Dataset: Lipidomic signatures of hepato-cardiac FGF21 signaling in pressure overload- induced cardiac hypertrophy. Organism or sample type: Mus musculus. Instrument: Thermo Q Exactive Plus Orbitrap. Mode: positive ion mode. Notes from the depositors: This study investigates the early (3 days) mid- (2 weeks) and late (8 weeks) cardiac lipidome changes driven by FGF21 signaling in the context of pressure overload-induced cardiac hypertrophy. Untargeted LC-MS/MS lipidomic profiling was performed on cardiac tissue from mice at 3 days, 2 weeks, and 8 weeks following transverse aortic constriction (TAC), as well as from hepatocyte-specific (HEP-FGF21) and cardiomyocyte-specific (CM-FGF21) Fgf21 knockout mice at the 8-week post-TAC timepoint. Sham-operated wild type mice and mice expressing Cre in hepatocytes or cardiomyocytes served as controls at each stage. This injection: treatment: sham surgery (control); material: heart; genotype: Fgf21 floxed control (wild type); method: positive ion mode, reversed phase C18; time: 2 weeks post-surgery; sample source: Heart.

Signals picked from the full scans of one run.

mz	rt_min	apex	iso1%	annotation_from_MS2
601.5173	15.21	1.0e8	38
1469.0193	15.21	9.0e7	89
918.7536	15.21	5.9e7	65
1451.9929	15.21	5.5e7	88
960.8009	15.21	7.3e6	67
575.5030	15.21	3.5e6	35
1425.9775	15.21	3.5e6	88
994.7842	15.25	5.5e7	77
968.7688	15.25	3.8e7	70	TG 60:12, C63H98O6 [M+NH4]+
842.7230	15.25	3.4e7	56	TG 50:5, C53H92O6 [M+NH4]+
627.5342	15.25	1.4e7	43
994.7617	15.25	9.0e6	78
918.7330	15.25	7.4e6	82
1036.8327	15.25	6.7e6	73
968.7455	15.25	6.0e6	74
1064.8628	15.25	5.1e6	75
884.7697	15.25	4.7e6	60
1010.8165	15.25	4.0e6	78
868.7385	15.28	5.8e7	61
892.7382	15.28	3.2e7	63	TG 54:8, C57H94O6 [M+NH4]+
1478.0073	15.28	9.8e6	88
1495.0332	15.28	9.0e6	71
910.7853	15.28	7.7e6	60
892.7188	15.28	5.1e6	79
1020.8002	15.28	5.1e6	72
934.7838	15.28	4.0e6	68
942.7299	15.28	3.0e6	-
952.8307	15.28	2.8e6	67
894.7518	15.32	2.5e8	52
945.7516	15.32	2.9e7	46
944.7479	15.32	2.3e7	-
964.8310	15.32	2.1e7	-
936.8016	15.32	2.0e7	68
978.8469	15.32	1.0e7	72
950.8158	15.32	2.9e6	60	C61H108NO6+
964.8083	15.32	2.9e6	76
944.7661	15.35	3.2e8	58	TG 58:10, C61H98O6 [M+NH4]+
1014.8464	15.35	2.0e7	74
986.8159	15.35	1.9e7	72
1028.8626	15.35	1.1e7	75
1000.8309	15.35	3.3e6	69
987.7940	15.35	2.5e6	-
880.7164	15.39	9.5e7	55
968.7690	15.39	8.3e7	69
863.6911	15.39	5.1e7	65
994.7841	15.39	3.4e7	74	TG 62:13, C65H100O6 [M+NH4]+
881.7024	15.39	1.5e7	-
197.0805	15.39	1.3e7	-	C10H13O4+
922.7617	15.39	8.5e6	-
1010.8158	15.39	6.1e6	64
994.7597	15.39	5.5e6	76
1038.8469	15.39	4.7e6	66
950.7948	15.39	4.2e6	74
1052.8627	15.39	2.7e6	74
1012.8309	15.42	4.1e6	73
856.7390	15.42	4.0e6	59	TG 51:5, C54H94O6 [M+NH4]+
766.6916	15.42	3.4e6	-	C47H92NO6+
1023.8188	15.42	2.6e6	-
946.7797	15.45	1.7e8	46
601.5187	15.45	6.3e7	41	C39H70O5 [M+H-H2O]+
1471.0342	15.45	2.7e7	87
792.7073	15.45	2.0e7	53
1454.0076	15.45	1.7e7	91
988.8315	15.45	1.4e7	71
1016.8623	15.45	1.3e7	74
1030.8778	15.45	7.1e6	75
906.7540	15.45	6.9e6	63
975.8183	15.45	5.1e6	40
1445.0191	15.45	4.5e6	88
882.7535	15.45	4.2e6	-	TG 53:6, C56H96O6 [M+NH4]+
575.5028	15.45	3.8e6	44	C37H67O4+
1427.9924	15.45	2.8e6	90
1002.8469	15.45	2.6e6	81
818.7231	15.49	4.2e7	55
947.7663	15.49	2.0e7	-
962.8160	15.49	8.9e6	71
1480.0227	15.49	5.7e6	87
996.7749	15.49	5.1e6	67
1004.8628	15.49	4.4e6	76
932.7694	15.49	4.0e6	64	TG 57:9, C60H98O6 [M+NH4]+
860.7700	15.49	3.9e6	62
1497.0494	15.49	3.7e6	69
629.5502	15.49	3.7e6	48
778.6070	15.49	3.7e6	104
844.7375	15.52	2.1e8	52	TG 50:4, C53H94O6 [M+NH4]+
970.7828	15.52	5.8e7	69	TG 60:11, C63H100O6 [M+NH4]+
996.7994	15.52	3.4e7	73
944.7690	15.52	3.2e7	69
914.8153	15.52	1.6e7	57
886.7852	15.52	1.5e7	60
970.7606	15.52	1.3e7	70
920.7476	15.52	1.2e7	66
928.8316	15.52	6.7e6	71
944.7455	15.52	6.6e6	60
895.7367	15.52	4.6e6	-
1040.8620	15.52	2.9e6	93
1014.8468	15.52	2.9e6	73
870.7534	15.55	2.3e8	58
868.7391	15.55	1.8e7	57
912.8000	15.55	1.3e7	62
954.8464	15.55	6.2e6	70
896.7630	15.59	1.1e9	55
966.8464	15.59	6.6e7	67
938.8155	15.59	3.8e7	68
980.8623	15.59	2.5e7	-
966.8215	15.59	1.3e7	-
937.7963	15.59	8.8e6	-
938.7933	15.59	8.5e6	67
952.8309	15.59	7.9e6	71
980.8361	15.59	5.1e6	62
968.8270	15.59	4.1e6	35
969.8569	15.59	3.5e6	-
911.7789	15.59	3.2e6	-
994.8414	15.59	2.3e6	77
920.7672	15.62	3.5e8	63
946.7839	15.62	1.8e8	75
947.7658	15.62	4.6e7	39
946.7620	15.62	2.5e7	-
990.8472	15.62	2.3e7	69
962.8161	15.62	1.6e7	72
1016.8626	15.62	1.6e7	78
1004.8630	15.62	1.0e7	72
988.8318	15.62	9.8e6	80
1030.8782	15.62	7.6e6	62
999.8190	15.62	7.5e6	-
961.7968	15.62	2.9e6	78
972.7994	15.66	3.3e7	69
832.7389	15.66	7.0e6	59	TG 49:3, C52H94O6 [M+NH4]+
972.7757	15.66	5.5e6	73
1014.8479	15.66	2.4e6	74
858.7544	15.69	3.3e7	59	TG 51:4, C54H96O6 [M+NH4]+
577.5185	15.69	5.0e6	41	C37H69O4+
1473.0496	15.69	4.3e6	77
603.5345	15.69	4.3e6	40
1447.0346	15.69	3.7e6	95
948.7976	15.72	1.3e8	72
884.7698	15.72	2.6e7	63
992.8614	15.72	1.6e7	73
964.8311	15.72	1.5e7	70
1018.8783	15.72	1.1e7	73
1006.8775	15.72	8.3e6	69
1032.8932	15.72	6.4e6	66
908.7696	15.72	5.6e6	66	TG 55:7, C58H98O6 [M+NH4]+
882.7544	15.72	4.0e6	62
977.8337	15.72	3.6e6	-
992.8357	15.72	2.6e6	-
922.7823	15.76	2.5e8	60
949.7816	15.76	2.3e7	45
794.7235	15.76	2.2e7	51
998.8153	15.76	1.2e7	-
934.7850	15.76	5.8e6	72	TG 57:8, C60H100O6 [M+NH4]+
768.7077	15.76	5.4e6	-
910.7857	15.76	4.8e6	66
846.7515	15.79	3.6e8	46
820.7384	15.79	1.8e8	52	TG 48:2, C51H94O6 [M+NH4]+
916.8298	15.79	2.0e7	62
888.8009	15.79	2.0e7	60
890.8160	15.79	1.1e7	62
862.7855	15.79	1.0e7	58
930.8468	15.79	1.0e7	63
1024.8306	15.79	5.1e6	72
904.8321	15.79	5.1e6	56
888.7814	15.79	3.1e6	-
960.8005	15.79	2.9e6	72	C62H102O6 [M+NH4]+
928.8301	15.82	5.5e6	-
575.5029	15.82	4.9e6	41
898.7774	15.86	1.7e9	50
872.7675	15.86	1.3e9	58
901.7942	15.86	6.4e7	15
968.8622	15.86	4.9e7	66
942.8460	15.86	3.7e7	69
914.8152	15.86	3.1e7	60
940.8318	15.86	2.9e7	73
982.8779	15.86	1.6e7	75
956.8624	15.86	1.4e7	71
968.8363	15.86	9.9e6	60
913.7939	15.86	9.0e6	55
940.8094	15.86	7.1e6	53
954.8467	15.86	6.2e6	64
903.7394	15.86	5.5e6	64
877.7248	15.86	3.7e6	-
186.0578	15.86	3.2e6	-
882.7624	15.86	3.1e6	-
983.8537	15.86	2.5e6	-
982.8511	15.86	2.4e6	-
922.7838	15.89	1.9e8	69
896.7703	15.89	1.2e8	60
923.7674	15.89	3.2e7	59
992.8626	15.89	1.3e7	62
897.7549	15.89	9.0e6	-
965.8348	15.89	6.5e6	-
1006.8783	15.89	5.3e6	-
948.7997	15.92	9.8e7	70
974.8149	15.92	7.1e7	70
974.7924	15.92	1.4e7	89
949.7818	15.92	1.2e7	-
922.7642	15.92	1.1e7	-
1018.8785	15.92	6.9e6	64
990.8470	15.92	6.3e6	73
1044.8941	15.92	3.8e6	75
